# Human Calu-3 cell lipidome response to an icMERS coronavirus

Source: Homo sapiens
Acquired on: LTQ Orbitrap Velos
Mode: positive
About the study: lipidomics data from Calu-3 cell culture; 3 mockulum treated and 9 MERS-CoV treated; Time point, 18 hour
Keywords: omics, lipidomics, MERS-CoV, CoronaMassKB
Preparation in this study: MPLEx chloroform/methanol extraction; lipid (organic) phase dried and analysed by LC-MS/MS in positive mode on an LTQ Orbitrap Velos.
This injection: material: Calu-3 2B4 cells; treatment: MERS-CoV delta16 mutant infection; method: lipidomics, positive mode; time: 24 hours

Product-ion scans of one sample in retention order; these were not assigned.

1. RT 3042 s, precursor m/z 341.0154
Product m/z|Abundance [%]
341.0168|100
326.9659|1
324.9858|20
285.2773|1
95.0850|1

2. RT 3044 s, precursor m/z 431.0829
Product m/z|Abundance [%]
361.0108|13
359.0686|2
343.9120|2
343.0375|100
342.0498|18
341.0620|17

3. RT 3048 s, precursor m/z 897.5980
Product m/z|Abundance [%]
880.7392|40
879.8217|100
860.4924|33
839.7032|36
712.7565|70
703.6789|96
655.9147|21
637.6889|59
615.7091|21
283.1328|31

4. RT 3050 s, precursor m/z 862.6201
Product m/z|Abundance [%]
844.6835|100
700.6863|3
682.6738|3
677.7301|7
651.6505|3
538.5925|11
520.6235|45

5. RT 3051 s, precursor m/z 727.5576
Product m/z|Abundance [%]
668.4876|9
544.4953|100
543.4926|38
542.4886|15
504.5033|8
503.4996|3
155.0099|7
148.9859|4
147.9847|4
146.9814|51

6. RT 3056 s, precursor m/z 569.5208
Product m/z|Abundance [%]
560.9584|9
552.5845|42
551.4815|100
550.6650|18
541.6345|9
533.5474|11
513.4219|21
511.4523|22
510.3722|8
509.5078|16

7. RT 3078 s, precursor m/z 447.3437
Product m/z|Abundance [%]
431.1273|4
429.3993|4
307.1748|40
289.0984|100
287.7198|3
148.9382|9
141.0661|85
99.0473|21
85.0330|27
83.0282|2

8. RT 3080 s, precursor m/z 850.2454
Product m/z|Abundance [%]
815.0298|79
763.3870|7
651.5679|100
577.1752|8
503.0966|14
445.0912|18
429.1507|9
371.0381|14
355.0181|50
281.0292|8

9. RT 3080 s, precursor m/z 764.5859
Product m/z|Abundance [%]
666.4575|6
623.5010|13
337.2725|11
203.1788|3
185.0764|2
184.0727|100
124.9994|3
95.0848|3

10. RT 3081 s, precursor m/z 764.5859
Product m/z|Abundance [%]
706.5526|23
705.6682|2
666.5023|7
624.2032|4
623.5166|100
579.5471|23
578.5723|5
577.5607|3
183.9530|10

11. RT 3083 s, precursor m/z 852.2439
Product m/z|Abundance [%]
817.1417|100
793.7552|25
792.6773|10
653.6896|41
505.1472|11
373.1355|12
371.1213|10
357.1490|20
356.1208|11
355.0973|30

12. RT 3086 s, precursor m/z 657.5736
Product m/z|Abundance [%]
640.5754|34
639.6046|100
613.4651|10
599.4986|32
597.3926|9
583.5209|7
582.8992|8
581.5160|17
569.5699|15
545.4153|6

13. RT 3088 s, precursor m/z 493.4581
Product m/z|Abundance [%]
475.5043|4
439.3764|21
421.4007|100
419.4803|3
403.4116|49
385.4172|4
325.2898|3
295.2272|2
124.9993|2
111.0160|3

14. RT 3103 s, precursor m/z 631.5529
Product m/z|Abundance [%]
556.5989|15
347.3209|21
346.2977|100
345.3163|68
290.2437|22
289.2540|24
272.2308|16
268.2453|16
267.1931|19
163.0783|19

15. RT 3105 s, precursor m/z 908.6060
Product m/z|Abundance [%]
890.6381|24
722.5181|11
651.6374|8
649.5580|100
630.6625|11
629.5677|29
627.6576|9
548.4941|12
547.5316|14
282.9456|33

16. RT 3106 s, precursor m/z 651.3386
Product m/z|Abundance [%]
634.8568|2
634.2474|100
633.0006|7
632.1331|3
595.4892|3
322.0361|55
295.2597|95
277.2778|12

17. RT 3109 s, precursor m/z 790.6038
Product m/z|Abundance [%]
772.6323|9
732.6144|100
731.6033|5
730.5550|4
692.4867|8
649.5604|78
605.6102|76
604.6660|8
603.6089|5
184.0035|30

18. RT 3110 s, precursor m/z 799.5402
Product m/z|Abundance [%]
781.5903|14
487.2784|11
461.2360|62
459.2548|100
441.2586|3
433.2396|9
341.3428|3
339.2824|4

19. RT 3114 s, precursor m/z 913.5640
Product m/z|Abundance [%]
653.5371|6
652.5325|3
631.5544|16
630.5515|9
629.5463|3
285.0224|16
284.0214|26
283.0179|100
265.0074|3

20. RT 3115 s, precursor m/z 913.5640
Product m/z|Abundance [%]
671.6331|5
653.5937|100
652.5955|28
651.6143|16
631.5985|17
630.6254|6
629.5368|5
284.9663|8
283.9662|12
282.9623|47

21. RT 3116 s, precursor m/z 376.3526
Product m/z|Abundance [%]
376.3547|100
278.2822|7
269.9771|5
266.7614|5
172.8623|5
145.1226|5
135.0978|4
109.1004|7
101.9092|5

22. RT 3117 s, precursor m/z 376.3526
Product m/z|Abundance [%]
360.1229|10
359.3756|75
358.2950|100
341.2388|10
340.3797|11
331.4120|19
320.2451|15
317.1586|15
265.0168|10
253.1767|13

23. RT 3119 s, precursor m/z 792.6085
Product m/z|Abundance [%]
609.4833|13
587.5001|6
186.0772|3
185.0766|10
184.0728|100
146.9813|16
124.9992|3

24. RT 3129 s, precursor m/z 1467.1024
Product m/z|Abundance [%]
1408.1107|6
917.6147|7
749.5634|7
748.6226|14
747.6008|16
746.5978|6
735.5516|43
734.5746|92
733.5969|100
732.5919|43

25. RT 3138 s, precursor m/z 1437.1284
Product m/z|Abundance [%]
916.7216|3
915.7047|100
746.6990|9
733.6299|4
732.6786|96
731.7748|2
719.7188|4
706.6685|2
705.6902|66

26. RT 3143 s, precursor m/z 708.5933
Product m/z|Abundance [%]
187.0811|3
186.0771|28
185.0764|34
184.0727|100
124.9995|2

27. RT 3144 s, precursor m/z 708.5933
Product m/z|Abundance [%]
690.6060|7
186.9518|4
185.9743|28
184.9737|39
184.0036|100

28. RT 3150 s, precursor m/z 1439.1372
Product m/z|Abundance [%]
186.0772|2
185.0764|11
184.0727|100
124.9995|13
98.9836|5

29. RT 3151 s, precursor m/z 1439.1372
Product m/z|Abundance [%]
917.7198|31
916.7189|100
915.7217|64
746.6608|8
734.6719|24
733.6710|91
732.6708|82
707.6978|17
706.6945|67
705.7147|49

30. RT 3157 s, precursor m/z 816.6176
Product m/z|Abundance [%]
799.7306|20
798.8084|20
758.5800|47
757.5154|49
718.5562|13
633.4874|9
631.6010|100
630.6976|16
629.8392|14
184.0371|31

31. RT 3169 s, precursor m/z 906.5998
Product m/z|Abundance [%]
889.8247|40
888.8436|40
848.8255|31
847.6336|29
846.6232|100
651.4905|15
650.4583|35
526.4537|41
478.4725|21
341.1212|16

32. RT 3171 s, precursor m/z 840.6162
Product m/z|Abundance [%]
822.6706|5
785.4926|6
782.6125|100
699.6496|6
655.6556|62
654.6399|10
653.5851|7
635.3840|6
629.6632|7
579.3687|8

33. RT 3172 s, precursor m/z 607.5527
Product m/z|Abundance [%]
532.5691|23
322.2939|31
321.2953|20
268.2462|32
267.2491|52
266.2316|100
265.2299|98
249.2283|12
248.2480|18
247.2412|19

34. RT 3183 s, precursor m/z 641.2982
Product m/z|Abundance [%]
624.2039|100
622.4723|4
621.5284|2
340.0199|31
267.2365|65

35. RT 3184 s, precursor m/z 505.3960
Product m/z|Abundance [%]
441.5362|100
382.8709|96
379.9436|92
374.1553|87
253.1189|97
102.9829|92

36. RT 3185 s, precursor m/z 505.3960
Product m/z|Abundance [%]
497.4723|5
496.8584|12
488.4859|30
487.4985|100
477.5585|5
449.4852|11
447.4859|15
446.3932|6
445.3569|24
439.4162|5

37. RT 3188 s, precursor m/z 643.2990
Product m/z|Abundance [%]
626.2454|100
624.9477|10
623.5853|4
359.4188|2
342.0232|17
341.0408|8
340.0719|5
268.3383|14
267.2448|40

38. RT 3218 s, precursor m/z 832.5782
Product m/z|Abundance [%]
773.5679|100
772.6124|22
745.5920|3
649.5559|15
648.5757|4
647.5732|3
633.7048|2
183.9664|71

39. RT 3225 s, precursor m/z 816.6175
Product m/z|Abundance [%]
799.6031|11
798.5783|12
758.5754|14
757.5189|35
718.5319|13
675.6276|62
631.6048|100
630.6249|10
605.6031|84
183.9402|22

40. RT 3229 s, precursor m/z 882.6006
Product m/z|Abundance [%]
795.4943|16
645.3895|7
511.2178|11
504.3431|10
502.3245|26
478.3224|10
308.0041|18
184.0729|100
163.0137|9
124.9993|11

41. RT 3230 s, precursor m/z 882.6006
Product m/z|Abundance [%]
864.7822|14
823.5841|38
822.5981|100
795.5941|36
627.5150|9
626.4984|18
602.4208|11
504.4063|24
502.3720|36
478.4294|9

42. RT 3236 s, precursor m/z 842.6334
Product m/z|Abundance [%]
824.6935|10
784.6788|38
783.6455|47
782.6489|6
755.6079|5
659.5710|5
657.6587|100
656.6769|16
655.6310|10
183.9853|39

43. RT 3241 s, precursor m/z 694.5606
Product m/z|Abundance [%]
694.5611|7
186.0771|12
185.0764|28
184.0727|100

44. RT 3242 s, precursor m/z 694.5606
Product m/z|Abundance [%]
186.0065|10
185.0087|28
184.0025|100

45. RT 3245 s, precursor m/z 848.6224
Product m/z|Abundance [%]
830.6539|13
790.7369|27
789.6162|15
750.7847|10
747.5523|100
665.6556|12
663.7692|34
649.5966|52
627.7280|16
221.9500|32

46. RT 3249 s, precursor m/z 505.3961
Product m/z|Abundance [%]
497.4793|7
496.7882|18
488.5010|34
487.4471|100
469.6631|11
461.2430|6
447.4272|7
445.4421|8
433.5164|9
283.1510|8

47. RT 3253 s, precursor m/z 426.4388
Product m/z|Abundance [%]
409.4558|46
408.4287|100
384.4030|5
369.4380|6
367.3302|6
366.4265|11
338.4182|7
296.3499|7
259.3147|11
170.1878|5

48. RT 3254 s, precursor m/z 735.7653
Product m/z|Abundance [%]
368.3872|100
186.0770|4
185.0764|10
184.0726|53

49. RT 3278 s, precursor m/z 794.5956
Product m/z|Abundance [%]
735.5256|62
653.6025|3
611.5461|12
185.9470|3
184.9332|19
183.9681|100

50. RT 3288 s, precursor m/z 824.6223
Product m/z|Abundance [%]
806.6321|24
766.6491|72
765.6066|34
742.7686|31
726.6346|8
639.6693|100
625.7353|29
388.3282|9
222.0640|7
183.9658|19

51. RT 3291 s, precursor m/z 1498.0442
Product m/z|Abundance [%]
1439.2037|8
950.7261|53
949.6040|38
780.6732|25
767.6764|47
766.6597|100
749.7216|12
746.6581|13
732.7014|87
731.6691|35

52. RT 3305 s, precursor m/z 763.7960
Product m/z|Abundance [%]
705.4731|2
665.4550|7
578.5222|3
388.2926|2
382.4034|100
186.0773|13
185.0765|23
184.0728|96

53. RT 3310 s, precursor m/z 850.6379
Product m/z|Abundance [%]
752.5588|3
749.4879|4
651.5320|11
629.5502|4
300.0121|4
222.0124|15
186.0764|4
185.0764|15
184.0727|100
124.9990|4

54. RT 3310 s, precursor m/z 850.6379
Product m/z|Abundance [%]
832.7379|23
792.6981|37
791.6301|19
768.5909|45
752.7016|10
749.5243|34
703.4976|13
651.5594|100
469.3899|24
184.0407|14

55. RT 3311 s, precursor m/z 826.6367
Product m/z|Abundance [%]
767.5009|13
643.5079|12
627.5312|59
605.5486|47
341.3034|21
222.0132|100
184.0726|33
146.9818|12
124.0365|13
120.9658|16

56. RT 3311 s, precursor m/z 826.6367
Product m/z|Abundance [%]
808.6862|3
768.5928|2
767.5464|17
728.6238|6
725.5402|35
641.6508|2
627.5510|100
605.5906|5
341.3698|3
221.9458|17

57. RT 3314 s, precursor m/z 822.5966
Product m/z|Abundance [%]
804.8438|2
763.5408|20
762.6898|3
740.6068|24
639.5153|34
637.6153|4
518.3879|5
387.3950|4
183.9896|100

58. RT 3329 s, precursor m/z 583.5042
Product m/z|Abundance [%]
565.6691|34
509.5837|7
491.6015|16
287.2527|7
285.2359|14
279.2810|100
277.2526|7
269.2316|17
267.2512|9
203.1721|9

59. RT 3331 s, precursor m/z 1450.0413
Product m/z|Abundance [%]
948.8950|20
947.9092|18
726.6200|51
725.6511|100
724.6510|67
584.5923|12
365.3026|18
364.2925|32
362.2921|8
361.2943|10

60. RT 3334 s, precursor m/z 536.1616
Product m/z|Abundance [%]
415.0362|46
344.9758|12
341.0172|16
326.9651|14
299.0610|49
281.0506|100
223.0634|9
221.0841|13
149.0447|37
147.0655|19
